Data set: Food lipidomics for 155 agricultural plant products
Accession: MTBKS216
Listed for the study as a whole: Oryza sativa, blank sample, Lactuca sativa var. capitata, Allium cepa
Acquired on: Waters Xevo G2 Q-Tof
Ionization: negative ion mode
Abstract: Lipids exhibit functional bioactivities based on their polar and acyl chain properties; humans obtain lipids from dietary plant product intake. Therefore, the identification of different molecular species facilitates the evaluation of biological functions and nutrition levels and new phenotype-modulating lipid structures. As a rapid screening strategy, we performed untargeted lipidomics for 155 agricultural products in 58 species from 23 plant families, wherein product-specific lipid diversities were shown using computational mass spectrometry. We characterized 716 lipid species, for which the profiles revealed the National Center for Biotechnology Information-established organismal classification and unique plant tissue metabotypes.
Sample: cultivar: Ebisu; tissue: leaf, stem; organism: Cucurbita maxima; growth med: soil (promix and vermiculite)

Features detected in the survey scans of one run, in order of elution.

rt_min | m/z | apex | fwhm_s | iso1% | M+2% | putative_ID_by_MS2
5.90 | 710.629 | 2.7e4 | 5 | 49 | 14 | C43H84NO6-
5.90 | 727.620 | 6.1e3 | 5 | - | - |
5.90 | 898.697 | 3.0e3 | 6 | 57 | - |
5.90 | 664.625 | 2.6e3 | 5 | 56 | - |
5.90 | 762.596 | 1.9e3 | 6 | 57 | - |
5.90 | 729.631 | 9.8e2 | 3 | - | - |
5.91 | 700.599 | 7.2e3 | 5 | 49 | 41 |
5.91 | 1027.740 | 2.6e3 | 7 | 64 | - |
5.91 | 740.640 | 2.3e3 | 6 | 56 | - |
5.91 | 730.616 | 2.2e3 | 5 | 43 | 31 |
5.91 | 757.631 | 1.6e3 | 4 | 41 | - |
5.94 | 703.593 | 1.2e3 | 7 | - | - |
5.95 | 883.661 | 4.7e3 | 6 | 59 | 15 |
5.97 | 936.622 | 1.2e3 | 3 | - | - |
5.97 | 180.841 | 1.4e3 | 6 | - | - |
5.97 | 897.644 | 1.1e3 | 6 | - | - |
5.98 | 828.628 | 8.7e2 | 2 | - | - |
5.98 | 838.631 | 5.5e3 | 6 | 48 | - |
5.98 | 1099.749 | 1.9e3 | 4 | 67 | 22 |
5.99 | 587.505 | 2.6e3 | 4 | 44 | - |
5.99 | 514.496 | 1.2e3 | 3 | - | - |
6.01 | 765.612 | 1.6e3 | 7 | - | - |
6.01 | 847.620 | 9.8e2 | 4 | - | - |
6.01 | 437.435 | 8.8e2 | 5 | - | - |
6.02 | 826.631 | 1.1e4 | 5 | 47 | 13 | PE 42:2, C47H90NO8P [M-H]-
6.02 | 857.650 | 4.9e3 | 4 | 58 | - |
6.06 | 559.474 | 2.6e3 | 6 | 41 | 18 |
6.07 | 869.557 | 1.8e4 | 5 | 61 | 25 |
6.09 | 729.638 | 1.2e3 | 5 | 39 | - |
6.10 | 712.641 | 5.3e3 | 6 | 47 | 11 |
6.10 | 702.616 | 2.0e3 | 4 | 40 | - |
6.15 | 1003.743 | 8.3e3 | 6 | 64 | 36 |
6.15 | 764.610 | 2.4e3 | 7 | - | - |
6.15 | 589.524 | 2.3e3 | 6 | 44 | - |
6.16 | 744.624 | 4.4e3 | 6 | 45 | 36 |
6.16 | 708.651 | 3.2e3 | 6 | 48 | - |
6.16 | 724.648 | 2.6e3 | 4 | 66 | - |
6.16 | 849.638 | 1.8e3 | 5 | - | - |
6.16 | 806.611 | 1.6e3 | 6 | - | - |
6.16 | 1439.900 | 8.9e2 | 8 | 97 | 45 |
6.18 | 859.665 | 9.6e3 | 6 | 60 | 17 |
6.18 | 754.653 | 6.6e3 | 6 | 51 | 13 |
6.18 | 771.646 | 2.7e3 | 6 | 59 | - |
6.20 | 896.633 | 8.7e2 | 13 | - | - |
6.20 | 587.506 | 8.4e2 | 4 | - | - |
6.22 | 950.629 | 9.4e2 | 4 | - | - |
6.23 | 852.647 | 1.1e4 | 7 | 57 | 19 | PE 44:3, C49H92NO8P [M-H]-
6.23 | 1101.774 | 8.8e2 | 3 | - | - |
6.25 | 869.565 | 1.8e3 | 8 | - | - |
6.25 | 671.461 | 9.3e2 | 5 | - | - |
6.26 | 870.559 | 1.7e3 | 4 | - | - |
6.30 | 451.451 | 6.7e3 | 5 | 29 | - |
6.30 | 180.843 | 9.7e2 | 4 | - | - |
6.31 | 1057.755 | 2.2e3 | 5 | 52 | 24 |
6.31 | 109.041 | 8.9e2 | 4 | - | - |
6.31 | 885.683 | 9.6e2 | 5 | 88 | - |
6.33 | 524.512 | 2.5e3 | 4 | 26 | - |
6.33 | 896.644 | 1.4e3 | 16 | - | - |
6.33 | 1047.719 | 9.4e2 | 3 | - | - |
6.34 | 828.649 | 1.2e3 | 4 | - | - |
6.34 | 868.605 | 8.7e2 | 9 | - | - |
6.34 | 523.510 | 6.0e3 | 4 | - | - |
6.35 | 746.637 | 1.3e3 | 3 | 29 | 45 |
6.35 | 726.662 | 1.2e3 | 4 | 51 | - |
6.35 | 1442.917 | 1.3e3 | 8 | - | - |
6.36 | 180.839 | 1.0e3 | 5 | - | - |
6.38 | 1083.770 | 1.2e3 | 5 | 77 | 21 |
6.38 | 1441.910 | 1.2e3 | 13 | - | - |
6.40 | 756.662 | 1.5e3 | 7 | 43 | - |
6.40 | 738.661 | 7.2e3 | 5 | 46 | 12 | C45H88NO6-
6.40 | 728.633 | 3.1e3 | 6 | 40 | 42 |
6.40 | 755.649 | 2.5e3 | 5 | - | - |
6.40 | 1005.760 | 2.1e3 | 5 | 70 | 30 |
6.40 | 790.631 | 8.8e2 | 6 | - | - |
6.41 | 180.843 | 1.1e3 | 5 | - | - |
6.45 | 669.449 | 1.7e3 | 11 | - | - |
6.47 | 180.840 | 1.1e3 | 3 | - | - |
6.49 | 866.664 | 1.7e3 | 3 | - | - |
6.50 | 885.676 | 2.6e3 | 4 | 49 | - |
6.50 | 846.704 | 8.4e2 | 6 | 40 | - |
6.51 | 854.664 | 6.7e3 | 7 | 50 | 19 | PE 44:2, C49H94NO8P [M-H]-
6.53 | 180.843 | 9.9e2 | 3 | - | - |
6.53 | 1443.924 | 9.3e2 | 3 | - | - |
6.55 | 1031.775 | 2.9e3 | 5 | 74 | 28 |
6.55 | 669.451 | 1.4e3 | 11 | - | - |
6.55 | 691.438 | 9.3e2 | 4 | - | - |
6.56 | 195.813 | 8.8e2 | 12 | - | - |
6.56 | 587.506 | 1.5e3 | 2 | - | - |
6.57 | 176.844 | 1.4e3 | 4 | - | - |
6.58 | 465.469 | 9.0e2 | 2 | - | - |
6.59 | 671.465 | 9.9e2 | 8 | - | - |
6.59 | 180.838 | 9.9e2 | 3 | - | - |
6.59 | 741.667 | 1.0e3 | 2 | - | - |
6.60 | 740.682 | 1.6e3 | 5 | 73 | - |
6.61 | 730.650 | 9.5e2 | 3 | - | - |
6.61 | 877.666 | 1.4e3 | 1 | - | - |
6.61 | 889.711 | 8.6e2 | 3 | - | - |
6.63 | 887.696 | 3.7e3 | 4 | 66 | - |
6.63 | 176.842 | 1.4e3 | 3 | - | - |
6.64 | 533.493 | 8.5e2 | 2 | - | - |
6.65 | 1443.925 | 1.3e3 | 11 | - | - |
6.65 | 896.638 | 1.2e3 | 3 | - | - |
6.65 | 671.454 | 1.2e3 | 3 | - | - |
6.65 | 197.809 | 1.2e3 | 4 | - | - |
6.68 | 1444.937 | 9.1e2 | 8 | - | - |
6.69 | 670.455 | 8.5e2 | 3 | - | - |
6.70 | 1444.931 | 8.6e2 | 5 | - | - |
6.72 | 880.680 | 2.7e3 | 6 | 53 | - |
6.74 | 670.448 | 1.0e3 | 4 | - | - |
6.75 | 176.844 | 1.4e3 | 11 | - | - |
6.75 | 180.841 | 1.2e3 | 5 | - | - |
6.75 | 671.456 | 8.9e2 | 3 | 52 | - |
6.76 | 197.811 | 8.8e2 | 4 | - | - |
6.78 | 195.813 | 1.0e3 | 5 | - | - |
6.81 | 197.808 | 1.1e3 | 14 | - | - |
6.81 | 669.451 | 1.7e3 | 14 | - | - |
6.81 | 1035.784 | 8.5e2 | 4 | - | - |
6.84 | 671.465 | 1.0e3 | 8 | - | - |
6.84 | 479.483 | 4.4e3 | 5 | 41 | - |
6.86 | 862.620 | 7.4e3 | 5 | 66 | 27 |
6.86 | 691.437 | 9.4e2 | 5 | - | - |
6.95 | 693.446 | 1.1e3 | 3 | - | - |
6.96 | 937.548 | 1.0e3 | 2 | - | - |
6.99 | 882.701 | 1.6e3 | 4 | 47 | - |
7.07 | 197.808 | 8.6e2 | 11 | - | - |
7.08 | 794.624 | 1.6e3 | 6 | 55 | - |
7.08 | 180.839 | 1.0e3 | 6 | - | - |
7.09 | 680.556 | 1.6e3 | 5 | - | - |
7.10 | 697.479 | 8.9e2 | 1 | - | - |
7.11 | 681.558 | 8.8e2 | 5 | 37 | - |
7.12 | 693.452 | 9.7e2 | 6 | - | - |
7.19 | 195.809 | 8.5e2 | 2 | - | - |
7.20 | 818.592 | 1.4e3 | 5 | - | - |
7.21 | 819.602 | 8.5e2 | 3 | - | - |
7.25 | 176.844 | 1.5e3 | 19 | - | - |
7.32 | 693.456 | 9.3e2 | 6 | 51 | - |
7.32 | 691.436 | 9.6e2 | 9 | - | - |
7.35 | 507.517 | 2.6e3 | 6 | - | - |
7.36 | 109.040 | 1.2e3 | 10 | - | - |
7.38 | 671.468 | 1.2e3 | 5 | 35 | - |
7.39 | 671.458 | 1.2e3 | 3 | - | - |
7.49 | 695.463 | 8.7e2 | 6 | 37 | - |
7.50 | 180.840 | 1.3e3 | 15 | - | - |
7.52 | 197.805 | 1.0e3 | 3 | - | - |
7.55 | 176.842 | 1.6e3 | 9 | - | - |
7.56 | 197.810 | 1.0e3 | 2 | - | - |
7.56 | 671.463 | 1.7e3 | 6 | - | - |
7.57 | 691.436 | 1.2e3 | 7 | - | - |
7.57 | 670.453 | 8.9e2 | 11 | - | - |
7.58 | 937.530 | 9.3e2 | 3 | 79 | - |
7.58 | 669.451 | 2.1e3 | 21 | - | - |
7.59 | 693.447 | 1.2e3 | 5 | - | - |
7.59 | 937.546 | 9.1e2 | 2 | - | - |
7.62 | 176.844 | 1.8e3 | 13 | - | - |
7.75 | 670.446 | 1.2e3 | 10 | - | - |
7.76 | 561.564 | 1.5e3 | 6 | 32 | - |
7.81 | 748.616 | 1.1e4 | 8 | 56 | - |
7.84 | 747.605 | 1.1e3 | 5 | - | - |
7.85 | 750.622 | 2.0e3 | 7 | 18 | - |
7.86 | 195.809 | 1.2e3 | 4 | - | - |
7.95 | 176.844 | 1.6e3 | 6 | - | - |
7.96 | 695.462 | 9.4e2 | 12 | - | - |
8.00 | 691.434 | 1.0e3 | 4 | 32 | - |
8.01 | 671.463 | 1.1e3 | 9 | - | - |
8.05 | 695.464 | 9.7e2 | 3 | - | - |
8.05 | 693.448 | 8.8e2 | 6 | - | - |
8.11 | 937.532 | 1.7e3 | 1 | 77 | 65 |
8.12 | 695.457 | 8.6e2 | 3 | - | - |
8.17 | 671.462 | 1.1e3 | 18 | - | - |
8.19 | 109.041 | 1.1e3 | 2 | - | - |
8.19 | 695.466 | 9.3e2 | 6 | 52 | - |
8.20 | 669.444 | 1.5e3 | 2 | - | - |
8.21 | 589.594 | 1.9e3 | 4 | 38 | - |
8.22 | 589.588 | 1.7e3 | 5 | - | - |
8.22 | 691.442 | 1.0e3 | 2 | - | - |
8.23 | 669.457 | 1.4e3 | 2 | - | - |
8.26 | 178.842 | 2.6e3 | 117 | - | - |
8.27 | 693.442 | 1.0e3 | 2 | - | - |
8.28 | 694.454 | 9.1e2 | 1 | 43 | - |
8.31 | 176.844 | 1.6e3 | 21 | - | - |
8.34 | 691.425 | 1.2e3 | 1 | - | - |
8.35 | 693.441 | 9.3e2 | 3 | - | - |
8.38 | 691.437 | 8.6e2 | 3 | - | - |
8.42 | 670.458 | 8.6e2 | 7 | - | - |
8.50 | 197.810 | 9.0e2 | 4 | - | - |
8.54 | 816.683 | 8.8e2 | 2 | - | - |
8.55 | 180.840 | 1.5e3 | 37 | - | - |
8.55 | 816.675 | 9.3e2 | 3 | - | - |
8.57 | 671.466 | 1.1e3 | 7 | - | - |
8.62 | 197.808 | 9.2e2 | 1 | - | - |
8.67 | 176.843 | 1.7e3 | 10 | - | - |
8.69 | 938.538 | 1.0e3 | 2 | - | - |
8.70 | 617.624 | 1.7e3 | 8 | - | - |
8.71 | 618.619 | 1.3e3 | 3 | - | - |
8.71 | 670.459 | 8.6e2 | 4 | - | - |
8.72 | 109.041 | 1.1e3 | 8 | - | - |
8.72 | 669.449 | 1.8e3 | 30 | - | - |
8.78 | 671.463 | 9.9e2 | 4 | 42 | - |
8.78 | 197.808 | 8.6e2 | 2 | - | - |
8.86 | 180.837 | 1.0e3 | 3 | - | - |
